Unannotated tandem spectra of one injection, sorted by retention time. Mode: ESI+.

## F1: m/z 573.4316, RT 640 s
# Low, <10%
87.043, 157.090, 173.988, 246.978, 279.174, 299.082, 303.021, 354.289, 358.145, 358.334, 488.043, 509.357, 523.389, 525.324, 529.420, 530.400, 531.491, 544.229, 547.064, 568.485
# Mid, 10-40%
570.478
# High, >40%
573.432

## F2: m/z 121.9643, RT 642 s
# Low, <10%
80.938, 110.042
# High, >40%
121.965

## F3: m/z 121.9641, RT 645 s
# Low, <10%
80.929, 82.064
# High, >40%
121.964

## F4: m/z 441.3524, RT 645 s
# Low, <10%
123.039, 357.975, 399.789
# High, >40%
441.356

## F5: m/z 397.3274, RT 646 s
# Low, <10%
201.059, 287.963, 287.984, 380.924
# Mid, 10-40%
103.055, 342.101
# High, >40%
397.325

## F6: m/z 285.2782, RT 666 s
# Low, <10%
83.047, 87.976, 89.061, 103.073, 126.959, 131.104, 135.115, 139.110, 143.107, 145.124, 163.093, 191.003, 191.162, 201.970, 215.099, 272.147
# Mid, 10-40%
83.084, 85.101, 109.098, 117.088, 153.124
# High, >40%
285.275

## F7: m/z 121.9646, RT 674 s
# Low, <10%
80.926
# High, >40%
121.965

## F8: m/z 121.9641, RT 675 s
# Low, <10%
121.023, 121.936, 122.097
# Mid, 10-40%
122.058
# High, >40%
121.964

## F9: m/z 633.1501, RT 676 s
# Low, <10%
225.042, 227.049, 282.053, 372.099, 373.101, 374.110, 447.137, 521.343, 561.845, 568.171, 569.044
# Mid, 10-40%
148.060, 167.069, 223.057, 224.063, 226.039, 300.030, 387.349, 540.246
# High, >40%
633.153

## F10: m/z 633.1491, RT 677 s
# Low, <10%
181.081, 207.039, 225.054, 283.266, 298.787, 356.074, 359.067, 371.102, 372.101, 373.096, 375.104, 398.227, 447.113, 498.930, 570.511, 572.870, 594.147, 610.247, 612.449, 623.857, 631.131
# High, >40%
633.149

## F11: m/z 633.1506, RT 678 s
# Low, <10%
121.067, 225.041, 227.036, 287.022, 287.983, 300.063, 319.794, 325.116, 356.069, 357.069, 358.069, 372.112, 373.102, 415.023, 445.117, 475.996, 570.501, 587.211, 589.486, 602.980, 623.089
# High, >40%
633.150

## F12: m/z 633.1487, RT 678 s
# Low, <10%
115.068, 124.084, 170.913, 231.015, 236.084, 284.992, 294.982, 331.916, 356.855, 372.113, 373.111, 482.824, 491.654, 523.043, 546.836, 553.190, 557.770, 566.034, 620.038, 629.575
# Mid, 10-40%
223.070
# High, >40%
633.148

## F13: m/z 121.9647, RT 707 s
# Low, <10%
121.084, 121.937, 122.068
# High, >40%
121.965

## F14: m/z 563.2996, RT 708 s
# Low, <10%
133.969, 343.943, 375.137, 391.190, 415.798, 417.359, 421.221, 435.340, 448.259, 478.255, 536.294
# Mid, 10-40%
373.871, 419.228, 433.205, 447.218, 449.238, 501.936, 503.317, 517.249, 537.994, 560.367
# High, >40%
563.299

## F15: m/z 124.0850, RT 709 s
# Low, <10%
83.063, 100.937
# High, >40%
124.086

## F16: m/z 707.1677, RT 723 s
# Low, <10%
150.097, 169.028, 193.001, 207.946, 218.010, 222.087, 223.071, 224.063, 225.053, 249.003, 256.058, 285.005, 286.799, 356.066, 372.113, 374.096, 375.077, 494.997, 525.735, 593.137, 703.503
# High, >40%
707.169

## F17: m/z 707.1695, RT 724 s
# Low, <10%
210.013, 239.095, 268.004, 284.049, 298.083, 299.077, 323.143, 357.060, 357.088, 367.167, 372.087, 373.093, 379.300, 441.950, 446.121, 447.108, 448.123, 535.914, 577.267, 592.065, 705.467
# High, >40%
707.166

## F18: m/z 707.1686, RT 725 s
# Low, <10%
116.981, 140.064, 223.067, 226.049, 239.082, 281.043, 299.078, 313.947, 355.181, 373.092, 374.113, 429.084, 430.091, 430.948, 431.097, 432.252, 447.127, 449.793, 621.992, 633.341, 658.390
# High, >40%
707.169

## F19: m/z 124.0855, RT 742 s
# Low, <10%
115.963
# High, >40%
124.086

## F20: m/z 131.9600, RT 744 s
# Low, <10%
87.097, 109.019, 123.966
# Mid, 10-40%
112.021, 131.961
# High, >40%
121.964

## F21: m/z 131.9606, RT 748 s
# Low, <10%
90.975
# Mid, 10-40%
111.022, 123.969
# High, >40%
121.964

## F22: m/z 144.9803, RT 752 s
# Low, <10%
133.958
# Mid, 10-40%
123.962, 131.960
# High, >40%
121.964, 144.980

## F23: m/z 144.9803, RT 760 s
# Low, <10%
103.952, 123.963
# Mid, 10-40%
131.960, 144.982
# High, >40%
121.965

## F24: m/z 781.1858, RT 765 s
# Low, <10%
167.054, 207.017, 223.073, 224.070, 225.055, 267.000, 297.072, 299.044, 300.064, 337.111, 355.073, 359.028, 360.037, 361.017, 371.099, 372.098, 373.104, 429.088, 431.085, 446.127, 447.108
# High, >40%
781.185

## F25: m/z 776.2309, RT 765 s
# Mid, 10-40%
167.057, 178.176, 207.033, 225.044, 227.048, 283.034, 285.020, 297.080, 300.057, 356.075, 359.011, 359.036, 445.088, 447.120, 503.104, 564.714
# High, >40%
223.067, 267.002, 299.059, 355.071, 371.099, 445.120

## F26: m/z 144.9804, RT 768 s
# Low, <10%
122.967, 123.964
# Mid, 10-40%
131.959, 144.980
# High, >40%
121.964

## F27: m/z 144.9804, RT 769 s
# Low, <10%
123.961
# Mid, 10-40%
131.960, 144.980
# High, >40%
121.965

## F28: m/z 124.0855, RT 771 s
# Low, <10%
82.062, 83.059, 107.058
# High, >40%
124.086

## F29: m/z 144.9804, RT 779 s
# Low, <10%
123.964
# Mid, 10-40%
131.961
# High, >40%
121.965, 144.981

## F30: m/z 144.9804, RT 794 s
# Low, <10%
123.960, 133.955
# Mid, 10-40%
131.960, 144.981
# High, >40%
121.964

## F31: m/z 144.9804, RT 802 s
# Mid, 10-40%
123.962, 131.960
# High, >40%
121.964, 144.980

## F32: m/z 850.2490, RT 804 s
# Mid, 10-40%
149.042, 226.040, 281.053, 287.004, 297.082, 299.060, 300.060, 301.068, 356.059, 372.106, 375.082, 429.088, 447.119, 519.143, 809.015
# High, >40%
266.998, 285.011, 355.068, 357.067, 371.101, 445.119, 808.000

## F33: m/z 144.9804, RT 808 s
# Low, <10%
122.965, 123.962, 133.955
# Mid, 10-40%
131.960, 144.980
# High, >40%
121.964

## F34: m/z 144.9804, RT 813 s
# Low, <10%
122.967, 123.961
# Mid, 10-40%
131.959, 144.980
# High, >40%
121.965

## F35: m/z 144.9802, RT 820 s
# Low, <10%
103.955, 122.966, 133.960
# Mid, 10-40%
123.961, 131.960
# High, >40%
121.965, 144.980

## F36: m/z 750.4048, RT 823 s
# Low, <10%
163.104, 190.907, 238.985, 255.041, 292.121, 317.028, 333.152, 409.234, 472.160, 487.185, 505.184, 678.299, 694.345, 695.352, 713.397, 728.449, 750.400
# Mid, 10-40%
693.356, 712.381
# High, >40%
709.380, 710.378, 711.385

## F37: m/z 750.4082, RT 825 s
# Low, <10%
169.005, 174.135, 219.095, 223.091, 230.271, 331.144, 510.242, 559.331, 578.117, 637.291, 693.343, 693.374, 694.361, 695.341, 696.354, 713.379, 748.551, 750.414
# Mid, 10-40%
712.379
# High, >40%
709.379, 710.381, 711.379

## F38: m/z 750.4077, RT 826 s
# Low, <10%
207.096, 255.041, 290.102, 389.084, 449.124, 487.181, 489.146, 489.175, 490.183, 506.198, 631.438, 694.345, 695.352, 696.363, 709.474, 710.599, 713.388
# Mid, 10-40%
693.347, 712.381
# High, >40%
709.381, 710.382, 711.380

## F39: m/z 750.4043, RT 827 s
# Low, <10%
217.081, 219.066, 219.088, 299.021, 319.029, 331.144, 333.066, 335.068, 387.208, 680.337, 694.350, 696.352, 711.288, 711.449, 713.388, 750.410
# Mid, 10-40%
693.348, 695.357, 712.378
# High, >40%
709.380, 710.381, 711.381

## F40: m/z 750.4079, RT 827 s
# Low, <10%
191.901, 192.143, 217.956, 269.089, 273.068, 300.022, 331.145, 333.072, 340.275, 358.363, 631.422, 653.327, 693.342, 694.347, 695.363, 696.350, 710.304, 747.586
# Mid, 10-40%
712.382
# High, >40%
709.381, 710.384, 711.380

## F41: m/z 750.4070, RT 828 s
# Low, <10%
95.051, 139.072, 219.089, 317.029, 380.305, 471.145, 473.145, 489.169, 490.179, 632.425, 645.370, 672.885, 693.356, 694.360, 695.358, 696.346, 712.380, 746.670, 748.525
# Mid, 10-40%
710.387
# High, >40%
709.378, 711.378

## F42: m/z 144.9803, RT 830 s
# Low, <10%
122.963, 123.963
# Mid, 10-40%
131.960, 144.981
# High, >40%
121.964

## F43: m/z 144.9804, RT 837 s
# Low, <10%
85.040, 123.964
# Mid, 10-40%
131.961, 144.981
# High, >40%
121.964

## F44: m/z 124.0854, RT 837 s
# Low, <10%
107.059, 115.965
# High, >40%
124.086

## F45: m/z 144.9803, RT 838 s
# Low, <10%
104.043, 122.964, 123.963
# Mid, 10-40%
131.961, 144.981
# High, >40%
121.964

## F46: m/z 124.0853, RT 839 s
# Low, <10%
83.058, 105.066, 112.003
# High, >40%
124.085

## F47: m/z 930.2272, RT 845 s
# Low, <10%
224.062, 299.064, 358.073, 374.093, 429.091, 430.122, 431.077, 432.104, 448.119
# Mid, 10-40%
223.065, 225.039, 301.069, 355.073, 357.043, 360.028, 371.101, 372.102, 373.104, 430.097, 445.106, 447.120
# High, >40%
930.230

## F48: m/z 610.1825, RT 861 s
# Low, <10%
149.045, 225.039, 240.097, 241.101, 267.000, 268.973, 281.054, 301.057, 326.964, 415.045, 418.992, 577.128, 578.129, 579.120
# Mid, 10-40%
221.081, 239.092, 285.007, 299.061, 356.070, 357.068
# High, >40%
355.070, 610.181

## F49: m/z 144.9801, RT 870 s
# Low, <10%
123.962
# Mid, 10-40%
131.960, 144.980
# High, >40%
121.964

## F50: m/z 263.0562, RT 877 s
# Low, <10%
103.954, 139.973, 141.975, 146.994, 151.968, 180.002, 191.996, 192.994, 203.024, 205.011, 213.009, 263.054
# Mid, 10-40%
131.961, 138.998, 144.981, 182.998, 190.993, 206.016
# High, >40%
121.966, 181.002, 204.017

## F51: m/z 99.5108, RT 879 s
# Low, <10%
78.996, 80.934, 89.001, 97.056
# Mid, 10-40%
88.003, 98.006
# High, >40%
97.008

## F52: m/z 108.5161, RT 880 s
# Low, <10%
93.956, 98.128, 100.004
# Mid, 10-40%
77.997, 79.001, 80.979, 82.929, 87.006, 97.007, 97.941, 107.015
# High, >40%
98.012

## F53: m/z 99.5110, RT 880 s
# Low, <10%
74.934, 87.900, 92.950, 96.013, 97.031
# Mid, 10-40%
78.996, 89.001, 98.005
# High, >40%
88.004, 97.008

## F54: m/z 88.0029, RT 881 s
# Mid, 10-40%
85.504
# High, >40%
77.499, 82.497, 88.004

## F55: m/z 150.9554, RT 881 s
# Low, <10%
118.967, 120.947, 120.970, 127.064
# Mid, 10-40%
107.955, 108.959, 110.086, 150.952
# High, >40%
105.961

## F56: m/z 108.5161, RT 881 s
# Low, <10%
86.004, 89.022, 106.030
# Mid, 10-40%
96.007, 102.961
# High, >40%
87.003, 98.012

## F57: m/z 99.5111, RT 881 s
# Low, <10%
77.996, 87.001, 92.945, 96.941
# Mid, 10-40%
78.998, 89.000, 98.006
# High, >40%
88.003, 97.008

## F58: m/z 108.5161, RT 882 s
# Low, <10%
78.997, 79.018, 86.004, 90.949, 94.011, 95.866, 97.007, 97.929, 98.935
# Mid, 10-40%
77.997, 95.011, 98.012, 99.950
# High, >40%
87.002, 96.007

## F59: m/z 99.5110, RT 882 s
# Low, <10%
74.936, 78.998, 90.945, 94.945, 95.009, 96.007, 97.095
# Mid, 10-40%
87.002, 88.999, 98.006
# High, >40%
88.003, 97.007

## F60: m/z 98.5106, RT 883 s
# Low, <10%
74.935, 77.996, 87.038, 89.961, 90.006, 95.012
# Mid, 10-40%
88.002, 97.007
# High, >40%
87.003, 96.008

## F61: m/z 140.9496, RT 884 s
# Low, <10%
84.959, 85.940, 90.945, 96.970, 112.956, 113.962, 115.942, 116.985, 117.944, 118.944, 118.969, 122.023, 126.044, 128.944, 130.963, 131.929, 131.957, 131.972, 134.994, 135.956
# Mid, 10-40%
98.976
# High, >40%
140.950

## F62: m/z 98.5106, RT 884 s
# Low, <10%
79.017, 82.995, 86.005, 87.097, 90.947, 93.001, 94.027
# Mid, 10-40%
77.996, 88.004, 97.008
# High, >40%
87.002, 96.008

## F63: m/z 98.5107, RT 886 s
# Low, <10%
78.995, 86.006, 88.003, 97.008
# High, >40%
87.003, 96.007

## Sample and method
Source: Citrus sinensis
MS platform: maXis 4G
Preparation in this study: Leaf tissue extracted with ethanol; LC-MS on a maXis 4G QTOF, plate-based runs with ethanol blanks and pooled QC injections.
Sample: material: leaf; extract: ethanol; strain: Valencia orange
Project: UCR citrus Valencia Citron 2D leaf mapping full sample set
